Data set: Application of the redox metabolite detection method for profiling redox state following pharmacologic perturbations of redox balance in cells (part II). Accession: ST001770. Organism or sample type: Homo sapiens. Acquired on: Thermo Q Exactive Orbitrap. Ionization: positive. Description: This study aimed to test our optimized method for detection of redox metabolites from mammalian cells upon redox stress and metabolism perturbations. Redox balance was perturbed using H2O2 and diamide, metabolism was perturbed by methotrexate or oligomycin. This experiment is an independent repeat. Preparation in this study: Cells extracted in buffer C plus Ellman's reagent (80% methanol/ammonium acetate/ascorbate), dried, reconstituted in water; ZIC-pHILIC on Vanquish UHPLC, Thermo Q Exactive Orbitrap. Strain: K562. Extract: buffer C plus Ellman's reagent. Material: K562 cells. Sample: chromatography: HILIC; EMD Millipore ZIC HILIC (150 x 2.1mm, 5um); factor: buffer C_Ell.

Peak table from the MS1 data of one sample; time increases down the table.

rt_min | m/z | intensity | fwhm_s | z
7.44 | 241.079 | 1.9e5 | 13 | -
7.44 | 137.060 | 1.9e5 | 15 | -
7.44 | 252.048 | 1.7e5 | 17 | -
7.44 | 107.049 | 1.7e5 | 11 | -
7.44 | 199.169 | 1.3e5 | 71 | -
7.44 | 261.054 | 1.3e5 | 13 | -
7.44 | 445.164 | 1.0e5 | 17 | -
7.44 | 444.149 | 1.0e5 | 11 | -
7.44 | 214.099 | 9.5e4 | 17 | -
7.44 | 415.210 | 8.8e4 | 17 | -
7.44 | 242.019 | 8.5e4 | 11 | -
7.44 | 477.151 | 5.0e4 | 9 | -
7.47 | 175.057 | 3.3e5 | 15 | -
7.47 | 120.052 | 2.6e5 | 13 | -
7.47 | 245.065 | 1.9e5 | 19 | -
7.47 | 496.145 | 1.6e5 | 15 | -
7.47 | 248.016 | 1.3e5 | 28 | -
7.47 | 83.060 | 1.3e5 | 17 | -
7.47 | 127.076 | 1.3e5 | 13 | -
7.47 | 150.076 | 1.2e5 | 17 | -
7.47 | 210.196 | 1.2e5 | 15 | -
7.47 | 325.142 | 1.1e5 | 15 | -
7.47 | 746.603 | 1.1e5 | 17 | -
7.47 | 288.202 | 9.8e4 | 11 | -
7.47 | 159.149 | 9.2e4 | 15 | -
7.47 | 209.068 | 9.0e4 | 13 | -
7.47 | 353.120 | 8.4e4 | 20 | -
7.47 | 217.081 | 8.1e4 | 11 | -
7.47 | 184.181 | 7.2e4 | 17 | -
7.49 | 308.133 | 1.4e5 | 18 | -
7.51 | 182.091 | 2.9e5 | 13 | -
7.51 | 235.080 | 2.9e5 | 19 | -
7.51 | 191.164 | 1.5e5 | 98 | -
7.51 | 273.107 | 1.3e5 | 22 | -
7.51 | 440.053 | 1.2e5 | 15 | -
7.51 | 264.079 | 1.1e5 | 13 | -
7.51 | 446.069 | 9.5e4 | 13 | -
7.51 | 233.046 | 9.4e4 | 15 | -
7.51 | 582.271 | 8.8e4 | 20 | -
7.51 | 360.362 | 8.2e4 | 13 | -
